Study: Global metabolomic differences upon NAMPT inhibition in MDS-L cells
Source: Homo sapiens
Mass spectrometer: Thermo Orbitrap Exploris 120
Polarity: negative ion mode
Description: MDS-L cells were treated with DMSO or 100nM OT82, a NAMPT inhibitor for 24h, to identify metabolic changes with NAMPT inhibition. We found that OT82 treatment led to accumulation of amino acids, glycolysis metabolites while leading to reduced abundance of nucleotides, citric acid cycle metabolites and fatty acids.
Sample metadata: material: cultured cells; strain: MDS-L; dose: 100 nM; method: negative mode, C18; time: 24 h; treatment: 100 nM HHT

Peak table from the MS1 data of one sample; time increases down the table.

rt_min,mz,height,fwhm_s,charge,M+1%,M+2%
0.06,89.024,1.0e5,8,-,-,-
0.06,86.025,1.5e5,8,-,-,-
0.06,121.030,9.7e4,5,-,-,-
0.08,96.960,1.1e5,3,-,-,-
0.12,113.036,9.1e4,2,-,-,-
0.14,96.960,1.1e5,2,-,-,-
0.14,97.041,1.2e5,5,1,8,-
0.14,113.036,9.0e4,3,-,-,-
0.16,126.905,8.8e4,14,-,-,-
0.16,124.040,7.2e4,4,-,-,-
0.16,109.041,7.0e4,8,-,-,-
0.17,121.030,9.3e4,2,-,-,-
0.19,147.959,1.5e5,5,-,-,-
0.19,121.030,9.3e4,3,-,-,-
0.19,116.973,1.1e5,24,-,-,-
0.20,143.035,2.5e4,5,-,-,-
0.20,97.041,1.1e5,2,-,-,-
0.21,86.025,1.5e5,4,-,-,-
0.21,96.960,1.1e5,5,-,-,-
0.22,147.959,1.2e5,1,-,-,-
0.23,68.014,1.6e5,5,-,-,-
0.23,97.041,1.0e5,2,-,-,-
0.23,114.934,7.1e4,1,-,-,-
0.24,147.959,1.4e5,2,-,-,-
0.24,96.960,1.2e5,2,-,-,-
0.24,113.036,9.1e4,4,-,-,-
0.24,121.030,1.0e5,5,-,-,-
0.25,124.040,7.9e4,16,-,-,-
0.27,113.036,8.3e4,2,-,-,-
0.28,97.041,1.2e5,1,-,-,-
0.28,68.014,1.7e5,19,-,-,-
0.28,147.959,1.3e5,2,-,-,-
0.28,72.009,9.8e4,29,-,-,-
0.28,114.934,7.7e4,19,-,-,-
0.29,96.960,1.0e5,4,-,-,-
0.29,94.030,3.6e4,14,-,-,-
0.29,118.016,3.1e4,9,-,-,-
0.31,109.041,6.4e4,4,-,-,-
0.32,120.032,1.1e5,13,-,-,-
0.33,87.009,8.9e4,18,-,-,-
0.33,121.030,1.0e5,1,-,-,-
0.34,93.021,9.4e4,4,-,-,-
0.34,113.036,9.2e4,5,-,-,-
0.35,97.041,1.2e5,6,-,-,-
0.35,120.032,1.1e5,11,-,-,-
0.35,121.030,1.0e5,4,-,-,-
0.38,109.041,6.8e4,4,-,-,-
0.38,94.030,3.4e4,8,-,-,-
0.39,89.024,9.8e4,5,-,-,-
0.39,118.016,3.0e4,8,-,-,-
0.40,86.025,1.5e5,18,1,6,-
0.40,147.959,1.4e5,9,-,-,-
0.41,93.021,1.0e5,6,-,-,-
0.42,113.024,6.7e4,1,-,-,-
0.42,121.030,9.0e4,2,-,-,-
0.42,99.009,4.7e4,21,-,-,-
0.43,113.036,1.0e5,8,-,-,-
0.43,126.905,9.4e4,5,-,-,-
0.44,121.030,1.0e5,2,-,-,-
0.45,96.960,1.1e5,6,-,-,-
0.46,109.041,7.4e4,2,-,-,-
0.47,125.036,3.3e4,17,-,-,-
0.47,118.016,2.9e4,3,-,-,-
0.48,166.994,8.5e4,16,-,-,-
0.48,124.040,8.1e4,4,-,-,-
0.48,317.977,2.7e4,19,-,-,-
0.48,121.030,9.8e4,2,-,-,-
0.49,96.960,9.6e4,1,-,-,-
0.49,109.041,6.7e4,3,-,-,-
0.50,177.968,1.2e5,28,-,-,-
0.50,93.021,1.0e5,4,-,-,-
0.50,94.030,2.9e4,2,-,-,-
0.50,222.956,2.8e4,18,-,-,-
0.52,562.906,4.2e4,2,-,-,-
0.53,121.030,9.7e4,3,-,-,-
0.53,527.970,5.1e4,2,-,-,-
0.54,188.056,9.7e4,1,-,-,-
0.54,621.929,2.8e4,3,-,-,-
0.54,316.890,2.5e4,3,-,-,-
0.54,628.056,1.3e5,2,1,28,-
0.54,587.030,4.9e4,2,-,-,-
0.54,633.127,4.9e4,2,-,-,-
0.54,342.044,4.1e4,3,-,-,-
0.55,216.854,1.8e5,1,-,-,-
0.55,165.019,7.3e4,3,-,-,-
0.55,325.065,5.3e4,2,-,-,-
0.55,333.029,4.0e4,1,-,-,-
0.55,622.927,3.3e4,2,-,-,-
0.55,558.065,3.3e4,2,-,-,-
0.55,94.030,3.3e4,3,-,-,-
0.55,504.943,3.2e4,2,-,-,-
0.55,270.932,3.4e5,1,-,-,-
0.55,273.966,1.9e5,1,-,-,-
0.55,403.008,1.5e5,1,-,-,-
0.55,419.988,9.2e4,1,-,-,-
0.55,289.961,3.6e4,2,-,-,-
0.55,134.018,3.0e4,1,-,-,-
0.56,401.051,1.6e5,2,-,-,-
0.56,86.025,1.5e5,4,-,-,-
0.56,126.905,1.1e5,7,-,-,-
0.56,113.036,1.0e5,5,-,-,-
0.56,124.040,9.0e4,4,-,-,-
0.56,500.986,7.3e4,1,-,-,-
0.56,726.032,3.5e4,2,-,-,-
0.56,254.959,3.2e5,2,-,-,-
0.56,213.908,2.1e5,2,-,-,-
0.56,198.893,2.1e5,3,-,-,-
0.56,418.030,1.7e5,2,-,-,-
0.56,212.910,1.6e5,1,-,-,-
0.56,434.864,1.5e5,2,-,-,-
0.56,194.928,1.3e5,1,-,-,-
0.56,517.964,1.3e5,1,-,-,-
0.56,274.904,1.0e5,1,-,-,-
0.56,240.943,1.0e5,2,-,-,-
0.56,180.900,1.0e5,2,-,-,-
0.56,311.885,9.9e4,2,-,-,-
0.56,72.009,9.6e4,6,-,-,-
0.56,336.887,9.6e4,1,-,-,-
0.56,236.948,8.3e4,1,-,-,-
0.56,348.843,8.0e4,2,-,-,-
0.56,310.887,6.7e4,1,-,-,-
0.56,276.937,6.4e4,1,-,-,-
0.56,216.919,6.1e4,1,-,-,-
0.56,214.906,5.1e4,1,-,-,-
0.56,536.069,5.1e4,2,-,-,-
0.56,212.890,5.0e4,1,-,-,-
0.56,178.884,3.5e5,2,-,-,-
0.56,630.818,1.2e5,4,-,-,-
0.56,115.040,1.2e5,35,-,-,-
0.56,388.942,8.8e4,2,-,-,-
0.56,318.512,7.7e4,2,-,-,-
0.56,109.041,7.4e4,4,-,-,-
0.56,339.992,6.3e4,1,-,-,-
0.56,329.938,5.1e4,1,-,-,-
0.57,418.039,1.6e5,3,-,-,-
0.57,646.783,1.0e5,1,-,-,-
0.57,312.860,9.2e4,1,-,-,-
0.57,113.024,8.0e4,9,-,-,-
0.57,98.966,1.3e5,1,-,-,-
0.57,384.820,8.3e4,2,-,-,-
0.58,135.895,2.8e5,4,-,-,-
0.58,709.122,1.2e5,4,-,-,-
0.58,579.027,1.0e5,1,-,-,-
0.58,512.823,3.4e5,2,-,-,-
0.58,269.436,2.5e5,4,2,49,-
0.58,159.528,1.8e5,2,-,-,-
0.58,385.818,1.4e5,4,-,-,-
0.58,289.838,1.4e5,1,-,-,-
0.58,464.937,9.0e4,2,-,-,-
0.59,579.954,2.5e5,2,-,-,-
0.59,325.520,1.7e5,1,-,-,-
0.59,269.987,1.2e5,2,-,-,-
0.59,414.867,7.8e4,1,-,-,-
0.59,356.999,2.1e5,3,-,-,-
0.59,268.445,1.7e5,2,-,-,-
0.59,580.938,1.5e5,2,-,-,-
0.59,134.018,1.1e5,1,-,-,-
0.59,317.926,8.3e4,2,-,-,-
0.60,677.931,1.3e5,2,-,-,-
0.60,366.847,1.3e5,2,-,-,-
0.60,240.051,8.3e4,3,-,-,-
0.60,289.033,2.4e5,5,-,-,-
0.60,288.947,2.2e5,3,-,-,-
0.60,306.067,1.0e5,5,-,-,-
0.61,254.913,3.1e5,4,-,-,-
0.61,414.846,2.3e5,4,-,-,-
0.61,566.051,2.0e5,5,-,-,-
0.61,93.021,1.7e5,6,-,-,-
0.61,129.019,1.5e5,3,-,-,-
0.61,613.140,1.2e5,4,-,-,-
0.61,840.309,2.9e5,3,-,-,-
0.61,791.321,2.3e5,2,-,-,-
0.61,142.975,2.8e5,1,-,-,-
0.61,288.448,2.8e5,1,-,-,-
0.61,132.030,2.7e5,3,-,-,-
0.61,392.905,2.0e5,3,-,-,-
0.61,145.014,1.9e5,3,-,-,-
0.61,130.051,1.5e5,3,-,-,-
0.62,115.004,2.7e5,4,-,-,-
0.62,425.081,2.2e5,4,-,-,-
0.62,880.784,2.0e5,2,-,-,-
0.62,727.873,1.9e5,2,-,-,-
0.62,428.856,1.8e5,4,-,-,-
0.62,629.896,3.5e5,1,-,-,-
0.62,334.880,3.3e5,4,-,-,-
0.62,442.017,3.2e5,3,-,-,-
0.62,433.942,3.1e5,1,-,-,-
0.62,545.795,2.9e5,4,-,-,-
0.62,289.838,2.9e5,1,-,-,-
0.62,769.920,2.7e5,2,-,-,-
0.62,168.991,2.5e5,4,-,-,-
0.62,114.020,2.1e5,4,-,-,-
0.62,544.797,1.7e5,4,-,-,-
0.62,333.059,1.6e5,2,-,-,-
0.62,219.978,1.2e5,2,-,-,-
0.63,288.778,3.1e5,3,-,-,-
0.63,706.813,2.3e5,4,-,-,-
0.63,445.053,2.3e5,3,-,-,-
0.63,197.022,2.2e5,1,-,-,-
0.63,758.861,1.9e5,2,-,-,-
